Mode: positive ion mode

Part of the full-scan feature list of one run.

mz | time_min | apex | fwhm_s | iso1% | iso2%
184.986 | 7.94 | 1.6e4 | 23 | - | -
742.544 | 7.94 | 6.3e3 | 4 | - | -
145.954 | 7.94 | 3.9e3 | 24 | - | -
533.387 | 7.94 | 1.3e4 | 40 | - | -
328.319 | 7.94 | 7.7e3 | 2 | - | -
428.334 | 7.94 | 7.0e3 | 14 | 30 | -
867.541 | 7.95 | 2.6e4 | 34 | - | -
562.386 | 7.95 | 1.8e4 | 3 | 29 | -
584.364 | 7.95 | 8.7e3 | 3 | - | -
229.139 | 7.95 | 8.0e3 | 3 | - | -
229.142 | 7.96 | 8.0e3 | 3 | - | -
882.490 | 7.96 | 6.5e3 | 23 | - | -
604.433 | 7.96 | 1.9e4 | 4 | 36 | -
626.408 | 7.96 | 1.3e4 | 5 | 31 | -
143.959 | 7.96 | 9.3e3 | 24 | - | -
186.981 | 7.96 | 6.7e3 | 23 | - | -
359.243 | 7.96 | 5.5e3 | 5 | - | -
166.104 | 7.97 | 5.4e3 | 23 | - | -
322.348 | 7.98 | 1.0e4 | 3 | 23 | -
667.559 | 7.98 | 5.8e3 | 3 | 48 | -
794.582 | 7.98 | 5.6e3 | 5 | - | -
627.409 | 7.98 | 4.0e3 | 3 | - | -
473.300 | 7.98 | 1.0e4 | 4 | 27 | -
665.465 | 7.98 | 7.8e3 | 64 | - | -
516.573 | 7.98 | 5.1e3 | 3 | - | -
494.763 | 7.99 | 5.7e3 | 3 | - | -
229.139 | 7.99 | 7.7e3 | 9 | - | -
444.332 | 8.00 | 1.7e4 | 80 | - | -
125.987 | 8.01 | 2.8e4 | 1 | - | -
284.296 | 8.01 | 2.2e4 | 2 | - | -
256.264 | 8.01 | 1.1e4 | 1 | - | -
280.096 | 8.01 | 9.7e3 | 20 | - | -
393.214 | 8.01 | 8.9e3 | 2 | - | -
310.312 | 8.01 | 8.7e3 | 2 | - | -
132.055 | 8.01 | 4.5e3 | 2 | - | -
498.488 | 8.01 | 7.0e3 | 4 | 31 | -
196.313 | 8.01 | 5.7e3 | 46 | - | -
111.020 | 8.01 | 5.0e3 | 28 | - | -
389.198 | 8.02 | 2.5e4 | 2 | 23 | 39
377.243 | 8.02 | 2.4e4 | 2 | 21 | -
496.372 | 8.02 | 2.1e4 | 4 | 22 | -
518.352 | 8.02 | 1.0e4 | 6 | 26 | -
564.340 | 8.02 | 8.8e3 | 3 | - | -
387.199 | 8.02 | 4.8e3 | 2 | - | -
731.525 | 8.02 | 4.6e3 | 21 | - | -
621.438 | 8.02 | 1.1e4 | 70 | - | -
489.360 | 8.02 | 7.9e3 | 46 | 19 | -
794.591 | 8.02 | 6.4e3 | 8 | - | -
422.299 | 8.03 | 4.7e3 | 6 | 28 | -
194.153 | 8.03 | 1.7e4 | 100 | - | -
883.499 | 8.03 | 3.9e3 | 4 | 40 | -
560.403 | 8.04 | 8.5e3 | 4 | 37 | -
247.167 | 8.04 | 4.1e3 | 10 | - | -
540.534 | 8.04 | 2.1e4 | 3 | 32 | -
217.104 | 8.04 | 7.0e3 | 8 | - | -
354.284 | 8.04 | 6.8e3 | 7 | - | -
538.423 | 8.05 | 1.2e4 | 2 | 28 | -
560.408 | 8.06 | 8.2e3 | 5 | - | -
329.270 | 8.06 | 4.6e3 | 14 | 46 | -
774.606 | 8.07 | 6.5e3 | 4 | 30 | -
199.188 | 8.08 | 8.7e3 | 104 | - | -
564.438 | 8.08 | 1.3e4 | 3 | 29 | 9
882.489 | 8.08 | 5.3e3 | 12 | - | -
586.418 | 8.09 | 9.9e3 | 3 | 31 | -
395.219 | 8.09 | 2.9e4 | 3 | 20 | 36
236.070 | 8.09 | 6.0e3 | 12 | - | -
713.442 | 8.09 | 5.8e3 | 19 | 35 | -
582.546 | 8.10 | 6.8e3 | 3 | 38 | -
393.219 | 8.10 | 4.8e3 | 3 | - | -
691.497 | 8.11 | 6.2e3 | 3 | 52 | 17
686.538 | 8.11 | 8.1e3 | 3 | 34 | -
642.513 | 8.13 | 1.1e4 | 3 | 33 | -
220.026 | 8.13 | 4.4e3 | 4 | - | -
665.464 | 8.13 | 6.3e3 | 27 | - | -
568.372 | 8.14 | 2.0e4 | 4 | 31 | -
647.470 | 8.14 | 8.0e3 | 2 | 47 | 22
701.558 | 8.14 | 3.5e4 | 14 | 42 | -
764.545 | 8.14 | 1.9e4 | 3 | 34 | -
339.182 | 8.14 | 1.4e4 | 4 | 21 | 36
582.368 | 8.14 | 9.3e3 | 11 | - | -
700.489 | 8.14 | 8.6e3 | 3 | - | -
706.589 | 8.14 | 8.2e3 | 15 | 27 | -
738.526 | 8.14 | 7.2e3 | 3 | 63 | -
339.287 | 8.14 | 5.0e3 | 8 | - | -
772.522 | 8.14 | 4.4e3 | 3 | - | -
834.593 | 8.15 | 3.4e4 | 3 | 28 | -
405.261 | 8.15 | 3.0e4 | 75 | - | -
725.830 | 8.15 | 2.8e4 | 3 | 8 | -
808.867 | 8.15 | 2.7e4 | 3 | 5 | -
625.391 | 8.15 | 2.2e4 | 11 | - | -
740.549 | 8.15 | 2.2e4 | 3 | - | -
380.209 | 8.15 | 2.1e4 | 4 | 25 | 37
854.563 | 8.15 | 1.9e4 | 3 | 37 | -
783.212 | 8.15 | 1.7e4 | 2 | 14 | -
794.575 | 8.15 | 1.7e4 | 3 | 25 | 55
790.559 | 8.15 | 1.6e4 | 3 | 31 | -
495.246 | 8.15 | 1.6e4 | 3 | 21 | -
681.573 | 8.15 | 1.6e4 | 3 | 39 | 9
876.569 | 8.15 | 1.5e4 | 4 | 41 | 21
742.547 | 8.15 | 1.5e4 | 3 | 29 | -
